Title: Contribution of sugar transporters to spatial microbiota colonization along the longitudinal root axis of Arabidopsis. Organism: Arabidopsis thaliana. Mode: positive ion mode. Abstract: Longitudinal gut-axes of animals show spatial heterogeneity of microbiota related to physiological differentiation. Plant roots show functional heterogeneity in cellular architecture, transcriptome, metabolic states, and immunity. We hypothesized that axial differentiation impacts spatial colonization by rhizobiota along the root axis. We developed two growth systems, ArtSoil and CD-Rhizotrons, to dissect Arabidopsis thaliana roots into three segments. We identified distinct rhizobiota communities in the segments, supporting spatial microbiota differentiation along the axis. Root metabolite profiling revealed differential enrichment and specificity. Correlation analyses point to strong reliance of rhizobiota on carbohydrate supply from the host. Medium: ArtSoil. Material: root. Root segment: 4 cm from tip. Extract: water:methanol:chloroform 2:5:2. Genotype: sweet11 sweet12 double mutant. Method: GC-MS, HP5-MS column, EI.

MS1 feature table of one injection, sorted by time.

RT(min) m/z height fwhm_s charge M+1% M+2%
14.08 158.0 1.1e3 2 - - -
14.08 300.1 1.0e3 2 - - -
14.09 256.1 1.7e3 2 - - -
14.09 110.1 1.3e3 2 - - -
14.09 111.0 1.3e3 3 - - -
14.09 154.0 1.2e3 2 - - -
14.09 218.1 3.0e3 3 - - -
14.09 110.0 1.8e3 4 - - -
14.09 204.0 1.7e3 4 - - -
14.09 95.0 1.5e3 3 - - -
14.09 217.1 8.2e3 1 - - -
14.09 191.0 3.0e3 3 - - -
14.09 189.0 1.8e3 4 - - -
14.10 219.0 1.4e3 3 - - -
14.10 230.0 1.2e3 2 - - -
14.10 228.0 1.6e3 2 - - -
14.10 223.0 1.0e3 2 - - -
14.10 96.0 1.9e3 5 - - -
14.10 195.0 1.6e3 3 - - -
14.10 208.0 1.3e3 4 - - -
14.10 180.0 1.1e3 3 - - -
14.11 194.1 4.8e3 3 - - -
14.11 119.0 4.0e3 3 - - -
14.11 115.0 2.6e3 4 - - -
14.11 192.0 1.8e3 3 - - -
14.11 305.1 1.0e3 3 - - -
14.11 179.0 4.0e3 3 - - -
14.11 193.0 2.6e3 3 - - -
14.11 91.0 2.4e3 4 - - -
14.11 165.0 1.4e3 3 - - -
14.11 178.0 2.9e3 2 - - -
14.12 333.1 2.8e3 2 1 37 19
14.12 231.0 1.1e3 3 - - -
14.12 254.1 1.1e3 2 - - -
14.12 292.1 3.6e3 2 1 30 -
14.20 156.0 1.0e3 2 - - -
14.20 174.1 5.1e3 2 1 20 -
14.20 200.0 1.4e3 2 - - -
14.26 146.1 3.0e3 3 - - -
14.28 291.1 2.5e3 2 - - -
14.28 204.0 1.6e3 4 - - -
14.28 157.0 6.1e3 3 1 19 15
14.28 173.0 8.2e3 2 1 18 11
14.28 316.1 5.5e3 2 1 23 16
14.28 205.0 1.7e3 3 - - -
14.28 172.0 1.1e3 2 - - -
14.29 217.1 4.1e3 6 - - -
14.29 218.0 1.6e3 7 - - -
14.29 143.0 1.6e3 4 - - -
14.29 203.0 1.1e3 2 - - -
14.29 89.0 2.0e3 4 - - -
14.29 292.1 1.7e3 2 - - -
14.29 231.0 1.3e3 4 - - -
14.31 256.0 1.0e3 1 - - -
14.33 146.1 2.9e3 2 - - -
14.33 210.9 1.6e3 1 1 20 -
14.33 275.0 1.3e3 2 1 19 26
14.35 335.1 1.8e3 7 - - -
14.36 279.1 1.6e3 2 - - -
14.36 264.1 7.1e3 2 1 27 15
14.38 146.1 2.8e3 3 - - -
14.38 270.0 1.3e3 3 - - -
14.38 369.0 1.9e3 2 1 32 21
14.39 242.0 3.3e3 2 - - -
14.39 295.1 3.3e3 2 1 32 19
14.39 347.0 1.0e3 2 - - -
14.39 221.1 8.3e3 2 1 26 18
14.39 281.0 3.3e3 3 - - -
14.39 271.0 1.2e3 2 - - -
14.39 257.0 1.2e3 2 - - -
14.39 243.0 1.4e3 6 - - -
14.39 219.0 1.3e3 9 - - -
14.39 175.0 1.3e3 3 - - -
14.39 282.0 1.1e3 2 - - -
14.43 249.0 1.4e3 3 - - -
14.43 326.9 1.6e3 2 1 32 -
14.44 156.0 1.4e3 2 - - -
14.44 405.0 1.2e3 2 1 39 29
14.44 213.1 4.9e3 2 1 22 -
14.44 227.1 1.4e3 2 - - -
14.44 155.0 1.0e3 3 - - -
14.44 129.0 5.6e3 2 - - -
14.47 179.0 3.4e3 2 - - -
14.48 331.1 1.3e3 2 - - -
14.49 157.0 1.9e3 3 - - -
14.50 173.0 2.6e3 3 - - -
14.50 316.1 1.7e3 2 - - -
14.52 141.0 1.0e3 1 - - -
14.52 277.1 2.0e3 3 - - -
14.53 364.1 1.2e3 2 - - -
14.53 172.0 1.1e3 2 - - -
14.58 248.0 1.5e3 2 - - -
14.58 163.0 1.1e3 2 - - -
14.58 219.1 5.9e3 3 - - -
14.58 89.0 3.0e3 3 - - -
14.58 361.1 1.2e3 2 - - -
14.58 345.0 1.0e3 3 - - -
14.59 275.1 7.1e3 2 - - -
14.59 129.0 6.4e3 3 - - -
14.59 292.1 5.6e3 2 1 32 19
